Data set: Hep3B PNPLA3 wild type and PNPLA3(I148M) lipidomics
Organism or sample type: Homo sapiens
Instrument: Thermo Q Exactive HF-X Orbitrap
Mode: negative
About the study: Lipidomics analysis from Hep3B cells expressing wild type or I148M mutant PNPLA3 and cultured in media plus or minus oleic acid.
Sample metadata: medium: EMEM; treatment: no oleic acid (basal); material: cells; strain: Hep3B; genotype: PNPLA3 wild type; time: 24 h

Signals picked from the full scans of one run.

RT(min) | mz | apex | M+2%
9.90 | 909.5504 | 8.6e5 | 15
9.90 | 836.5453 | 4.9e5 | -
9.91 | 782.4984 | 1.7e7 | 13
9.91 | 732.4828 | 8.9e6 | 10
9.91 | 804.4787 | 5.5e5 | -
9.92 | 719.4876 | 6.5e6 | -
9.97 | 712.4929 | 3.5e6 | 12
9.98 | 736.5181 | 2.9e6 | 11
9.98 | 859.5347 | 9.3e5 | -
10.00 | 808.5140 | 5.3e6 | 15
10.00 | 748.4886 | 7.2e5 | -
10.01 | 745.5036 | 1.8e6 | -
10.06 | 960.5201 | 3.8e5 | -
10.07 | 824.5454 | 6.9e7 | 15
10.07 | 769.5029 | 2.2e6 | -
10.07 | 1604.0897 | 8.6e5 | 59
10.09 | 892.5324 | 1.7e6 | 18
10.10 | 758.4981 | 4.1e6 | 12
10.10 | 1068.6687 | 3.6e6 | 22
10.13 | 762.5310 | 3.2e6 | -
10.16 | 721.5031 | 2.1e6 | 11
10.16 | 795.5185 | 1.1e6 | -
10.18 | 850.5606 | 9.5e6 | 18
10.18 | 895.5342 | 4.1e5 | 18
10.22 | 736.4929 | 6.3e7 | 12
10.22 | 804.4799 | 1.4e6 | -
10.22 | 828.5631 | 1.4e6 | 12
10.22 | 1473.9913 | 6.2e5 | 48
10.22 | 1516.0376 | 6.1e5 | 52
10.24 | 821.5343 | 3.0e6 | 26
10.27 | 847.5500 | 9.7e5 | -
10.28 | 812.5457 | 1.3e6 | 14
10.31 | 859.5345 | 5.0e6 | 16
10.31 | 771.5187 | 5.1e5 | -
10.33 | 762.5074 | 4.3e7 | 13
10.33 | 747.5188 | 1.2e7 | 12
10.33 | 830.4947 | 1.1e6 | -
10.34 | 729.6158 | 8.7e6 | 13
10.34 | 746.6097 | 2.0e6 | 8
10.34 | 725.6420 | 1.0e6 | -
10.34 | 843.5927 | 4.1e5 | -
10.35 | 710.6502 | 1.1e6 | -
10.35 | 719.5867 | 4.7e5 | -
10.35 | 762.5966 | 4.2e5 | -
10.37 | 554.4789 | 1.3e6 | 8
10.37 | 820.5140 | 1.0e6 | -
10.39 | 883.5346 | 6.6e6 | -
10.39 | 885.5488 | 3.4e6 | -
10.40 | 709.6469 | 2.2e6 | -
10.40 | 622.4666 | 1.4e6 | 9
10.41 | 773.5343 | 2.4e7 | -
10.41 | 797.6029 | 9.5e6 | 15
10.41 | 724.4929 | 1.5e6 | 11
10.41 | 700.4927 | 8.3e5 | -
10.41 | 906.6163 | 5.4e5 | 27
10.43 | 712.4928 | 2.0e6 | 11
10.43 | 841.5221 | 5.8e5 | -
10.44 | 838.5609 | 1.2e6 | -
10.46 | 753.5433 | 5.3e5 | -
10.47 | 248.9602 | 2.7e6 | -
10.47 | 762.5326 | 1.2e6 | -
10.47 | 383.3532 | 4.5e5 | -
10.50 | 800.5453 | 5.1e6 | 13
10.50 | 775.5382 | 3.5e6 | -
10.50 | 813.5975 | 3.0e6 | 14
10.50 | 777.6341 | 2.3e6 | 15
10.52 | 784.5138 | 6.9e6 | 12
10.52 | 750.5067 | 4.3e6 | 12
10.52 | 788.5462 | 2.5e6 | -
10.52 | 746.4987 | 1.2e6 | -
10.53 | 871.5347 | 4.3e6 | 19
10.53 | 897.5502 | 1.1e6 | 16
10.59 | 747.5666 | 7.8e7 | 11
10.59 | 797.6030 | 6.2e6 | -
10.59 | 687.5437 | 4.7e6 | 10
10.59 | 808.5133 | 3.6e6 | -
10.59 | 815.5552 | 2.3e6 | 11
10.59 | 1450.1338 | 1.2e6 | 39
10.59 | 877.5240 | 4.3e5 | -
10.61 | 740.5474 | 9.7e6 | 10
10.61 | 731.6226 | 7.5e5 | -
10.61 | 739.5424 | 7.1e5 | -
10.62 | 648.4824 | 2.2e6 | 9
10.62 | 814.5604 | 9.6e5 | -
10.64 | 580.4947 | 3.1e6 | 9
10.65 | 1553.1265 | 4.2e5 | 45
10.67 | 918.5485 | 8.1e5 | 19
10.70 | 850.5610 | 2.7e7 | 17
10.70 | 778.6372 | 5.3e5 | -
10.73 | 659.5138 | 1.4e6 | 10
10.73 | 771.5186 | 4.9e5 | -
10.74 | 773.5342 | 5.3e6 | -
10.74 | 729.6159 | 5.2e6 | -
10.74 | 745.6107 | 2.2e6 | -
10.74 | 733.5034 | 1.9e6 | 11
10.74 | 795.5189 | 6.6e5 | -
10.74 | 747.6095 | 5.2e5 | -
10.74 | 505.3506 | 4.7e5 | -
10.76 | 799.5500 | 6.3e6 | -
10.76 | 248.9602 | 4.7e6 | -
10.76 | 782.6383 | 3.0e6 | 13
10.76 | 738.5089 | 1.4e6 | 12
10.76 | 796.5155 | 9.2e5 | -
10.76 | 747.5208 | 6.0e5 | 18
10.76 | 563.2283 | 4.3e5 | 47
10.77 | 726.5086 | 1.6e6 | 12
10.77 | 759.5189 | 7.6e5 | -
10.77 | 761.5323 | 6.8e5 | -
10.77 | 1456.0580 | 5.9e5 | 48
10.77 | 1556.0892 | 4.4e5 | 57
10.78 | 744.5641 | 7.4e6 | 10
10.78 | 885.5499 | 1.3e6 | -
10.78 | 698.5581 | 8.2e5 | -
10.80 | 876.5765 | 2.9e6 | 21
10.80 | 765.5178 | 2.4e6 | -
10.80 | 1462.0726 | 3.9e5 | -
10.81 | 762.5084 | 8.8e7 | -
10.81 | 750.5298 | 4.4e7 | 12
10.81 | 812.5508 | 2.5e6 | -
10.81 | 818.5174 | 1.1e6 | 17
10.83 | 1468.0380 | 1.3e6 | 48
10.84 | 762.4433 | 4.7e5 | -
10.86 | 830.4960 | 1.5e6 | -
10.86 | 690.5079 | 1.3e6 | -
10.86 | 859.5344 | 1.2e6 | -
10.86 | 1526.0226 | 8.7e5 | 54
10.86 | 762.4270 | 6.5e5 | -
10.87 | 764.5147 | 1.2e7 | -
10.87 | 753.5391 | 9.9e5 | -
10.87 | 762.5739 | 4.2e5 | -
10.87 | 766.5187 | 3.8e5 | -
10.89 | 1494.0534 | 1.8e6 | 43
10.90 | 1482.0738 | 1.0e6 | 50
10.90 | 838.5602 | 8.6e5 | -
10.90 | 856.5121 | 4.5e5 | -
10.92 | 773.5817 | 3.1e6 | 14
10.93 | 1520.0689 | 1.2e6 | 49
10.93 | 662.4777 | 8.3e5 | -
10.93 | 776.1309 | 4.8e5 | -
10.94 | 776.5452 | 1.7e8 | 12
10.94 | 788.5237 | 3.6e7 | 14
10.94 | 716.5235 | 4.5e6 | 13
10.94 | 844.5323 | 2.5e6 | 15
10.96 | 1508.0900 | 3.5e6 | 51
10.96 | 770.2783 | 4.4e5 | -
10.96 | 782.8890 | 3.9e5 | -
10.99 | 909.5488 | 7.6e6 | 20
11.00 | 720.4987 | 4.5e5 | -
11.02 | 840.5743 | 3.9e5 | -
11.03 | 1558.1055 | 2.8e6 | 59
11.03 | 1534.1048 | 8.5e5 | 52
11.03 | 895.5500 | 8.0e5 | -
11.03 | 826.6344 | 6.9e5 | -
11.03 | 746.5154 | 4.7e5 | -
11.03 | 761.5331 | 4.7e5 | -
11.05 | 1608.1207 | 1.3e6 | -
11.06 | 826.5608 | 1.1e8 | 15
11.06 | 1584.1214 | 9.0e5 | 57
11.09 | 894.5479 | 1.7e6 | -
11.09 | 1561.1132 | 6.0e5 | -
11.09 | 827.0001 | 4.0e5 | -
11.13 | 688.4924 | 2.3e7 | 11
11.13 | 1420.0387 | 5.7e5 | 43
11.16 | 852.5761 | 1.9e7 | 16
11.16 | 861.5497 | 3.9e6 | 14
11.16 | 787.5506 | 8.7e5 | -
11.16 | 920.5647 | 3.8e5 | -
11.16 | 860.5450 | 3.6e5 | -
11.18 | 873.5500 | 4.0e5 | -
11.19 | 856.5122 | 4.2e5 | -
11.21 | 834.5294 | 3.0e7 | 16
11.21 | 1566.0738 | 5.2e5 | -
11.22 | 749.5813 | 2.0e6 | 12
11.22 | 568.4944 | 1.7e6 | -
11.22 | 1520.0695 | 9.3e5 | -
11.22 | 840.5532 | 8.3e5 | -
11.22 | 1574.0397 | 6.5e5 | 60
11.22 | 1546.0845 | 5.6e5 | -
11.24 | 714.5084 | 1.4e7 | -
11.24 | 1470.0532 | 1.9e6 | 47
11.24 | 732.6956 | 5.3e5 | -
11.24 | 636.4822 | 5.1e5 | -
11.25 | 738.5085 | 1.8e8 | 12
11.25 | 1478.0218 | 2.8e6 | 48
11.25 | 806.4960 | 1.9e6 | 17
11.25 | 744.3902 | 5.8e5 | -
11.25 | 1454.0230 | 4.9e5 | -
11.25 | 868.4656 | 4.0e5 | -
11.26 | 738.8877 | 6.0e5 | -
11.28 | 1496.0686 | 2.0e6 | 48
11.28 | 1504.0372 | 1.4e6 | 44
11.28 | 738.1275 | 4.1e5 | -
11.31 | 760.5138 | 1.1e7 | 13
11.31 | 721.5030 | 8.3e6 | 10
11.31 | 1625.0626 | 9.1e5 | 52
11.31 | 821.5344 | 6.6e5 | -
11.31 | 768.5359 | 5.2e5 | -
11.32 | 802.5607 | 6.9e7 | 14
11.32 | 214.4218 | 6.8e5 | -
11.34 | 231.9313 | 2.3e6 | -
